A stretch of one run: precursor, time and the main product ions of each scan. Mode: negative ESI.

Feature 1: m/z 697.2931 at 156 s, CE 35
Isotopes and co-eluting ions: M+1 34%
mass/charge, Abund
60.9918, 100
78.9576, 4
297.1252, 4

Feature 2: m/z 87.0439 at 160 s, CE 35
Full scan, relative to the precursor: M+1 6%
mass/charge, Abund
87.0076, 1
87.0198, 1
87.0439, 100
87.0656, 2

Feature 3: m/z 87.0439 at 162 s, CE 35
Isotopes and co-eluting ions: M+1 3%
mass/charge, Abund
53.7534, 11
55.3430, 12
61.1600, 12
73.0103, 34
73.0281, 100
87.0438, 19

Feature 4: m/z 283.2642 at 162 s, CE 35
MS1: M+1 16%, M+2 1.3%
mass/charge, Abund
135.0444, 1
283.2643, 100

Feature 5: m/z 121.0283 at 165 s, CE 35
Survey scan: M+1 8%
mass/charge, Abund
52.7144, 1
60.4874, 1
65.5125, 2
66.5947, 1
67.5048, 1
77.0384, 3
91.2467, 2
91.6543, 2
93.0334, 6
121.0284, 100

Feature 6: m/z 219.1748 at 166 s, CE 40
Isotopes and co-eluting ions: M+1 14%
mass/charge, Abund
87.0073, 1
219.1750, 100

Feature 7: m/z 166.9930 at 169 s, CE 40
mass/charge, Abund
62.9629, 5
68.9945, 100
79.9561, 53
80.9557, 6
80.9640, 5
80.9734, 16
121.0283, 4
122.9670, 6
140.9773, 3
166.9936, 4

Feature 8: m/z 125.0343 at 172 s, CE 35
mass/charge, Abund
81.0332, 29
96.9588, 91
115.9519, 8
125.0345, 100

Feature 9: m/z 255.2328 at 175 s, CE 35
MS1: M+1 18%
mass/charge, Abund
255.1154, 1
255.1797, 1
255.1872, 1
255.2328, 100

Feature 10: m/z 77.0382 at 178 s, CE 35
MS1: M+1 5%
mass/charge, Abund
50.0942, 46
56.9962, 50
59.9840, 100

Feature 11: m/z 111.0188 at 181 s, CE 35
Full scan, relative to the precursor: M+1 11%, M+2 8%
mass/charge, Abund
67.0175, 17
68.0127, 7
83.8987, 2
99.0359, 2
111.0188, 100

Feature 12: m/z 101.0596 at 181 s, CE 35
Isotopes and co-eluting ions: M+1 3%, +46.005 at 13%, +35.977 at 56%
mass/charge, Abund
56.9944, 3
57.0333, 100
59.0126, 42
59.0238, 6
59.0489, 7
77.0207, 3
85.0288, 3

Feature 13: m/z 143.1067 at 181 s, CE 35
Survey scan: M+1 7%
mass/charge, Abund
56.0038, 1
57.0334, 1
59.0125, 1
78.9987, 1
99.0439, 4
99.0805, 2
125.0603, 1
143.1066, 100

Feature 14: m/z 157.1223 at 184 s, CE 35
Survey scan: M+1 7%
mass/charge, Abund
51.9401, 1
90.9703, 10
95.0492, 2
113.0595, 8
113.0959, 2
115.1231, 1
139.0391, 1
157.1225, 100

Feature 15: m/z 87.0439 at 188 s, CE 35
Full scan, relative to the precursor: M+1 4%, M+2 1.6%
mass/charge, Abund
87.0218, 2
87.0439, 100
87.0686, 1

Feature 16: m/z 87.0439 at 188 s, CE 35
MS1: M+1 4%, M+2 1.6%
mass/charge, Abund
59.0126, 45
73.0102, 100
73.0283, 75
83.0824, 39

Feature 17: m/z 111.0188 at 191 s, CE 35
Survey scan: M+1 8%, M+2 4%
mass/charge, Abund
53.0978, 6
68.9945, 100
69.0331, 18

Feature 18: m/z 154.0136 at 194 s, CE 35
mass/charge, Abund
67.0176, 12
67.0369, 12
81.0205, 8
83.0125, 18
97.9996, 42
100.8796, 7
111.0075, 100
111.0190, 71
111.0262, 17
111.0801, 14

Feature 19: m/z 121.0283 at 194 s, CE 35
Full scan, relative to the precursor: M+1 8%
mass/charge, Abund
77.0385, 2
93.0333, 6
121.0283, 100

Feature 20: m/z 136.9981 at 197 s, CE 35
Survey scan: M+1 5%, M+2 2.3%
mass/charge, Abund
65.0133, 3
65.9972, 80
79.9561, 7
80.9638, 3
93.0082, 5
93.0446, 100
94.9794, 19
136.9984, 64

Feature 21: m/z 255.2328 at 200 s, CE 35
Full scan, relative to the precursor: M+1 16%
mass/charge, Abund
255.0871, 1
255.1151, 1
255.2328, 100
255.2798, 1
255.2876, 1

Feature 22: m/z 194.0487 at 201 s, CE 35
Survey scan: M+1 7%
mass/charge, Abund
72.0836, 18
75.0072, 20
78.9577, 63
124.0057, 40
136.0062, 44
137.0101, 29
176.9286, 100

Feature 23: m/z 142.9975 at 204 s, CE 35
mass/charge, Abund
56.9945, 100
73.0393, 18
83.0126, 30
83.0489, 32
87.0075, 75
99.0804, 20
100.9842, 19
101.0593, 14
127.0025, 29
127.0388, 17

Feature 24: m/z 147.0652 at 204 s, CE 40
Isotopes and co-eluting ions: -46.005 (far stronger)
mass/charge, Abund
57.0334, 22
59.0126, 57
61.9695, 16
71.0126, 19
71.0490, 19
83.0491, 21
85.0285, 24
101.0601, 32
147.0655, 100

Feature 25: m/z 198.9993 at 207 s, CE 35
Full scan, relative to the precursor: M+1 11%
mass/charge, Abund
58.9926, 19
68.9945, 24
115.0584, 3
128.9958, 100
130.9914, 2
146.9866, 15
155.1069, 2
180.9440, 2
181.1340, 10

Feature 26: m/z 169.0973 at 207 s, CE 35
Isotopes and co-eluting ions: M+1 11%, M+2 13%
mass/charge, Abund
65.0232, 4
71.0125, 10
78.9578, 8
125.0339, 7
125.0596, 6
125.0958, 6
150.9878, 11
169.0973, 100

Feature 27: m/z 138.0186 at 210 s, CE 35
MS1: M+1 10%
mass/charge, Abund
94.0040, 2
94.0286, 100
111.9363, 5
123.0318, 2
138.0185, 27

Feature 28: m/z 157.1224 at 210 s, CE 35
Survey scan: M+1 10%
mass/charge, Abund
69.0331, 3
90.9701, 12
101.9853, 2
113.0597, 11
157.1225, 100

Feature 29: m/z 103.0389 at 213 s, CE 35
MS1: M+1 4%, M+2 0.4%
mass/charge, Abund
57.0333, 53
59.0127, 7
59.0488, 2
85.0282, 3
101.0232, 2
103.0388, 100

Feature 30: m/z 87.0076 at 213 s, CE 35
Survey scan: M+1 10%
mass/charge, Abund
59.0125, 8
87.0076, 100

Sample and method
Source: Mus musculus
MS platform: Thermo Q Exactive Orbitrap
Health: diabetic pregnancy (hyperglycemic)
Treatment: 13C-glucose infusion of dam for 3 hours
Material: fetal heart
Time: embryonic day 10
Genotype: Akita diabetic dam
This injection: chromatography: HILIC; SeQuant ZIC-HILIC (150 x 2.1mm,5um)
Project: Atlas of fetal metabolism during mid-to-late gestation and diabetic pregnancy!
